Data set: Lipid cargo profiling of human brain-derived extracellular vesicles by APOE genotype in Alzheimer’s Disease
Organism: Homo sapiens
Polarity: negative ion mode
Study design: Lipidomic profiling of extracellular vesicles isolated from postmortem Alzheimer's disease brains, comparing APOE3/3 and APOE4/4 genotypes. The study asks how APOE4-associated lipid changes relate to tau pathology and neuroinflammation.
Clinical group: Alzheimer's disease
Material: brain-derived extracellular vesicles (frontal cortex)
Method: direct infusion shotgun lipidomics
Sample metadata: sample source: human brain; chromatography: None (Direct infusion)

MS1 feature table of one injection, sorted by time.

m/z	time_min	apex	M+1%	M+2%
742.333	1.39	5.7e4	-	-
636.388	1.39	5.2e4	-	-
844.608	1.40	1.2e5	-	-
796.515	1.40	1.2e5	-	-
910.555	1.40	1.2e5	-	-
949.566	1.40	1.1e5	48	-
614.529	1.40	9.8e4	-	-
798.531	1.40	9.0e4	-	-
863.613	1.40	8.1e4	-	-
865.503	1.40	8.0e4	-	-
602.530	1.40	6.4e4	-	-
696.373	1.40	5.5e4	-	-
574.488	1.40	5.1e4	-	-
711.498	1.44	5.3e4	-	-
657.504	1.44	5.1e4	-	-
669.579	1.46	4.9e4	-	-
711.626	1.46	4.6e4	-	-
707.431	1.46	3.0e4	-	-
988.846	1.46	2.7e4	-	-
949.530	1.46	1.0e5	-	-
842.934	1.46	5.3e4	-	-
560.330	1.46	4.2e4	-	-
859.532	1.47	1.4e5	-	-
619.416	1.47	1.3e5	-	-
934.539	1.47	1.2e5	-	-
856.536	1.47	1.1e5	-	-
745.559	1.47	9.6e4	-	-
899.530	1.47	9.5e4	90	-
752.501	1.47	9.2e4	-	-
845.630	1.47	8.3e4	-	-
871.518	1.47	8.2e4	-	-
822.529	1.47	8.1e4	-	-
729.564	1.47	7.7e4	-	-
585.435	1.47	6.8e4	-	-
807.502	1.47	6.6e4	-	-
856.499	1.47	6.4e4	-	-
763.526	1.47	6.3e4	-	-
779.543	1.47	6.1e4	-	-
820.514	1.47	5.9e4	-	-
853.847	1.47	5.5e4	-	-
756.518	1.47	5.5e4	-	-
648.391	1.47	5.4e4	-	-
632.492	1.47	5.3e4	-	-
868.951	1.47	4.4e4	-	-
894.625	1.48	8.9e4	-	-
661.547	1.48	4.7e4	-	-
854.502	1.48	4.3e4	-	-
740.012	1.49	6.9e4	-	-
935.670	1.50	7.3e4	-	-
650.368	1.50	6.0e4	-	-
660.554	1.50	5.4e4	-	-
914.504	1.50	5.4e4	-	-
836.620	1.50	4.9e4	-	-
973.785	1.50	4.5e4	-	-
710.952	1.54	3.8e4	-	-
657.505	1.54	3.5e4	-	-
758.492	1.54	2.7e4	-	-
804.955	1.54	2.6e4	-	-
741.472	1.54	2.4e4	-	-
724.529	1.54	2.1e4	-	-
574.488	1.55	2.6e4	-	-
901.546	1.56	1.3e5	-	-
859.535	1.56	1.0e5	-	-
772.551	1.56	1.0e5	-	-
866.520	1.56	8.7e4	-	-
844.535	1.56	6.5e4	-	-
870.514	1.56	6.1e4	-	-
627.339	1.56	5.4e4	-	-
760.551	1.56	4.4e4	-	-
746.510	1.56	4.4e4	-	-
591.403	1.56	4.3e4	-	-
904.949	1.56	3.9e4	-	-
798.531	1.57	5.0e4	-	-
644.557	1.57	3.6e4	-	-
603.532	1.58	2.1e4	-	-
711.981	1.62	1.1e5	-	-
900.526	1.62	1.0e5	-	-
586.315	1.62	1.0e5	-	-
808.511	1.62	8.0e4	-	-
740.013	1.62	7.4e4	-	-
872.842	1.62	5.9e4	-	-
606.378	1.62	5.6e4	-	-
822.563	1.63	1.4e5	61	-
803.564	1.63	1.3e5	-	-
880.498	1.63	1.3e5	-	-
737.495	1.63	1.3e5	114	-
817.535	1.63	1.3e5	82	-
850.667	1.63	1.2e5	-	-
917.541	1.63	1.2e5	69	-
580.326	1.63	1.2e5	42	-
865.656	1.63	1.2e5	-	-
619.416	1.63	1.2e5	71	-
795.597	1.63	1.2e5	-	-
556.318	1.63	1.2e5	-	-
764.523	1.63	1.2e5	49	-
657.350	1.63	1.2e5	-	-
764.556	1.63	1.2e5	-	-
609.358	1.63	1.2e5	-	-
625.321	1.63	1.1e5	-	-
759.538	1.63	1.1e5	-	-
780.516	1.63	1.1e5	-	-
772.551	1.63	1.0e5	50	-
832.551	1.63	1.0e5	66	-
782.531	1.63	1.0e5	-	-
700.501	1.63	1.0e5	-	-
636.352	1.63	9.9e4	-	-
697.411	1.63	9.9e4	-	-
752.501	1.63	9.7e4	-	-
743.487	1.63	9.5e4	-	-
862.609	1.63	9.4e4	-	-
659.520	1.63	9.0e4	-	-
850.523	1.63	8.4e4	-	-
800.509	1.63	8.0e4	-	-
630.207	1.63	7.9e4	-	-
757.503	1.63	7.7e4	-	-
622.373	1.63	7.6e4	-	-
806.532	1.63	7.5e4	-	-
740.483	1.63	7.3e4	-	-
672.588	1.63	6.9e4	-	-
947.515	1.63	6.9e4	-	-
752.535	1.63	6.8e4	-	-
881.521	1.63	6.7e4	-	-
756.519	1.63	6.7e4	-	-
653.331	1.63	6.5e4	-	-
807.503	1.63	5.4e4	-	-
828.539	1.63	5.3e4	-	-
673.345	1.63	5.1e4	-	-
797.534	1.63	4.2e4	-	-
808.528	1.64	1.3e5	-	-
889.673	1.64	1.3e5	-	-
882.514	1.64	1.3e5	-	-
949.530	1.64	1.2e5	62	-
682.574	1.64	1.2e5	-	-
844.607	1.64	1.1e5	50	-
814.526	1.64	1.1e5	-	-
609.305	1.64	1.1e5	-	-
856.536	1.64	1.1e5	-	-
723.498	1.64	1.0e5	-	-
721.504	1.64	9.8e4	-	-
794.568	1.64	9.7e4	-	-
812.509	1.64	9.7e4	-	-
992.925	1.64	9.3e4	-	-
822.634	1.64	9.2e4	-	-
744.519	1.64	8.9e4	-	-
819.553	1.64	8.9e4	-	-
570.466	1.64	8.8e4	-	-
819.519	1.64	8.7e4	-	-
714.501	1.64	8.7e4	-	-
830.520	1.64	8.6e4	-	-
892.533	1.64	8.3e4	-	-
752.558	1.64	8.3e4	-	-
778.540	1.64	8.3e4	-	-
866.520	1.64	8.3e4	-	-
867.521	1.64	8.2e4	-	-
856.498	1.64	8.1e4	-	-
736.989	1.64	8.0e4	-	-
861.662	1.64	8.0e4	-	-
892.931	1.64	8.0e4	-	-
784.513	1.64	7.8e4	-	-
873.680	1.64	7.5e4	-	-
723.518	1.64	6.9e4	-	-
828.501	1.64	6.7e4	-	-
599.322	1.64	6.5e4	-	-
842.549	1.64	6.4e4	-	-
843.520	1.64	6.1e4	-	-
858.625	1.64	6.0e4	-	-
677.492	1.64	5.9e4	-	-
669.459	1.64	5.9e4	-	-
731.452	1.64	5.7e4	-	-
832.645	1.64	5.2e4	-	-
915.525	1.64	5.1e4	-	-
817.505	1.64	4.9e4	-	-
798.561	1.66	1.3e5	-	-
745.559	1.66	1.2e5	-	-
859.663	1.66	1.1e5	-	-
898.509	1.66	1.0e5	-	-
863.640	1.66	9.2e4	-	-
875.678	1.66	8.4e4	-	-
729.563	1.66	7.8e4	-	-
765.554	1.66	7.4e4	-	-
727.529	1.66	6.2e4	-	-
863.613	1.66	6.0e4	-	-
804.516	1.66	5.4e4	-	-
728.496	1.69	3.1e4	-	-
560.330	1.71	4.6e4	-	-
694.957	1.71	3.9e4	-	-
844.948	1.72	4.1e4	-	-
764.538	1.72	3.2e4	-	-
918.665	1.73	1.1e5	-	-
889.673	1.73	1.1e5	-	-
847.553	1.73	1.1e5	-	-
910.554	1.73	1.0e5	90	-
721.503	1.73	9.7e4	-	-
902.606	1.73	8.0e4	-	-
965.561	1.73	7.9e4	-	-
714.302	1.73	7.9e4	-	-
697.610	1.73	7.5e4	-	-
772.521	1.73	7.0e4	-	-
715.004	1.73	6.8e4	-	-
916.523	1.73	6.7e4	-	-
823.628	1.73	6.6e4	-	-
726.947	1.73	5.3e4	-	-
602.529	1.73	5.0e4	-	-
988.846	1.73	4.7e4	-	-
665.304	1.74	3.2e4	-	-
875.659	1.74	1.0e5	-	-
850.648	1.74	9.9e4	-	-
723.498	1.74	9.8e4	-	-
782.532	1.74	8.0e4	-	-
930.635	1.74	7.1e4	-	-
740.012	1.74	6.7e4	-	-
763.570	1.74	6.7e4	-	-
832.644	1.74	6.6e4	-	-
710.952	1.74	4.4e4	-	-
556.318	1.76	1.3e5	-	-
737.494	1.76	1.3e5	-	-
776.557	1.76	1.2e5	-	-
818.532	1.76	1.2e5	-	-
859.663	1.76	1.2e5	-	-
814.525	1.76	1.1e5	-	-
740.445	1.76	1.1e5	-	-
657.350	1.76	1.1e5	-	-
764.558	1.76	1.1e5	-	-
619.416	1.76	1.1e5	-	-
880.498	1.76	1.1e5	-	-
769.503	1.76	1.1e5	-	-
751.529	1.76	1.0e5	-	-
821.535	1.76	9.6e4	-	-
736.487	1.76	9.6e4	-	-
804.541	1.76	8.6e4	-	-
803.525	1.76	8.5e4	-	-
875.678	1.76	8.5e4	-	-
807.502	1.76	7.7e4	-	-
592.363	1.76	7.0e4	-	-
865.504	1.76	6.5e4	-	-
872.525	1.76	6.1e4	-	-
819.615	1.76	6.0e4	-	-
660.554	1.76	5.8e4	-	-
731.451	1.76	5.7e4	-	-
915.545	1.76	5.5e4	-	-
634.336	1.76	5.2e4	-	-
711.626	1.76	4.8e4	-	-
845.611	1.76	4.8e4	-	-
795.598	1.77	1.3e5	-	-
686.270	1.77	1.3e5	-	-
681.504	1.77	1.3e5	-	-
887.611	1.77	1.2e5	-	-
862.610	1.77	1.2e5	-	-
752.500	1.77	1.2e5	-	-
627.476	1.77	1.1e5	-	-
877.674	1.77	1.1e5	-	-
764.523	1.77	1.1e5	-	-
708.438	1.77	9.9e4	-	-
772.550	1.77	9.8e4	-	-
786.566	1.77	9.8e4	-	-
899.530	1.77	9.6e4	-	-
772.536	1.77	9.6e4	-	-
812.510	1.77	9.5e4	-	-
775.533	1.77	9.3e4	-	-
778.517	1.77	9.1e4	-	-
851.659	1.77	9.0e4	-	-
840.535	1.77	8.4e4	-	-
643.554	1.77	7.9e4	-	-
589.498	1.77	7.6e4	-	-
752.559	1.77	7.6e4	-	-
795.572	1.77	7.6e4	-	-
847.663	1.77	7.6e4	-	-
784.513	1.77	7.4e4	-	-
714.500	1.77	7.4e4	-	-
915.644	1.77	7.3e4	-	-
594.379	1.77	6.6e4	-	-
657.505	1.77	6.5e4	-	-
677.492	1.77	5.6e4	-	-
842.934	1.77	5.2e4	-	-
559.953	1.77	4.7e4	-	-
713.997	1.80	1.2e5	-	-
739.004	1.80	1.1e5	-	-
740.538	1.80	1.0e5	-	-
754.539	1.80	9.0e4	-	-
823.566	1.80	7.0e4	-	-
834.565	1.80	5.6e4	-	-
560.330	1.80	5.2e4	-	-
813.512	1.80	5.1e4	-	-
556.305	1.80	5.0e4	-	-
741.488	1.80	4.6e4	-	-
762.507	1.80	4.5e4	-	-
603.328	1.80	4.4e4	-	-
849.548	1.81	1.3e5	-	-
850.666	1.81	1.2e5	-	-
836.579	1.81	1.2e5	-	-
882.514	1.81	1.1e5	-	-
826.489	1.81	9.7e4	-	-
798.531	1.81	8.6e4	-	-
711.498	1.81	5.7e4	-	-
639.298	1.81	5.1e4	-	-
836.579	1.86	1.4e5	-	-
776.556	1.86	1.3e5	-	-
853.579	1.86	8.6e4	-	-
796.515	1.86	8.5e4	-	-
832.645	1.86	7.8e4	-	-
706.440	1.86	7.3e4	-	-
561.356	1.86	5.4e4	-	-
700.602	1.86	5.0e4	-	-
819.536	1.86	4.6e4	-	-
660.555	1.86	4.1e4	-	-
832.551	1.87	1.3e5	60	-
760.949	1.87	1.3e5	-	-
740.538	1.87	1.0e5	-	-
701.496	1.87	8.3e4	-	-
807.502	1.87	7.5e4	-	-
741.438	1.87	6.9e4	-	-
844.948	1.87	5.2e4	-	-
795.572	1.87	4.5e4	-	-
818.531	1.89	1.3e5	-	-
862.610	1.89	1.3e5	-	-
786.566	1.89	1.3e5	-	-
745.558	1.89	1.2e5	-	-
656.557	1.89	1.2e5	-	-
843.595	1.89	1.2e5	-	-
847.553	1.89	1.1e5	-	-
694.475	1.89	1.0e5	-	-
841.580	1.89	1.0e5	-	-
860.537	1.89	9.1e4	-	-
630.207	1.89	8.7e4	-	-
728.525	1.89	8.1e4	-	-
757.503	1.89	8.0e4	-	-
763.570	1.89	8.0e4	-	-
573.329	1.89	7.8e4	-	-
784.471	1.89	7.4e4	-	-
856.498	1.89	7.3e4	-	-
827.562	1.89	7.0e4	-	-
723.517	1.89	7.0e4	-	-
754.516	1.89	7.0e4	-	-
815.528	1.89	6.9e4	-	-
823.566	1.89	6.7e4	-	-
930.635	1.89	6.4e4	-	-
774.965	1.89	6.3e4	-	-
914.504	1.89	6.0e4	-	-
744.954	1.89	5.9e4	-	-
602.176	1.89	5.7e4	-	-
627.339	1.89	5.5e4	-	-
792.555	1.90	1.4e5	-	-
791.557	1.90	1.3e5	-	-
674.485	1.90	1.2e5	-	-
728.012	1.90	1.2e5	-	-
653.385	1.90	1.1e5	-	-
697.411	1.90	1.1e5	-	-
819.519	1.90	9.8e4	52	-
653.492	1.90	8.9e4	-	-
674.268	1.90	7.7e4	-	-
870.551	1.90	7.2e4	-	-
827.522	1.90	7.1e4	-	-
830.550	1.90	6.9e4	-	-
901.628	1.90	6.9e4	-	-
720.861	1.90	5.3e4	-	-
823.531	1.90	5.0e4	-	-
772.536	1.91	5.0e4	-	-
779.580	1.92	1.2e5	-	-
778.539	1.92	1.0e5	-	-
748.501	1.92	9.8e4	-	-
842.628	1.92	8.2e4	-	-
800.508	1.92	7.1e4	-	-
594.341	1.92	6.5e4	-	-
804.515	1.92	6.5e4	-	-
922.657	1.92	6.5e4	-	-
599.321	1.92	6.3e4	-	-
828.501	1.92	5.9e4	-	-
870.514	1.92	5.6e4	-	-
835.647	1.92	5.6e4	-	-
694.957	1.92	5.0e4	-	-
751.529	1.94	1.2e5	-	-
627.560	1.94	5.4e4	-	-
765.553	1.94	5.3e4	-	-
634.336	1.94	5.2e4	-	-
606.378	1.94	4.3e4	-	-
728.012	1.97	1.4e5	-	-
792.938	1.97	4.1e4	-	-
787.856	1.97	4.0e4	-	-
739.005	1.98	1.2e5	-	-
882.513	1.98	1.1e5	41	-
736.487	1.98	1.1e5	-	-
744.519	1.98	1.1e5	-	-
769.503	1.98	9.6e4	-	-
711.981	1.98	9.2e4	-	-
902.546	1.98	7.7e4	-	-
715.004	1.98	7.1e4	-	-
594.379	1.98	5.6e4	-	-
818.629	1.98	5.2e4	-	-
707.539	1.98	4.8e4	-	-
580.326	1.99	1.3e5	-	-
565.332	1.99	1.2e5	-	-
877.629	1.99	1.1e5	-	-
894.626	1.99	9.9e4	-	-
881.521	1.99	9.8e4	-	-
871.517	1.99	7.9e4	81	-
965.561	1.99	7.7e4	-	-
916.522	1.99	7.7e4	-	-
740.482	1.99	7.6e4	-	-
669.348	1.99	7.4e4	-	-
584.518	1.99	6.5e4	-	-
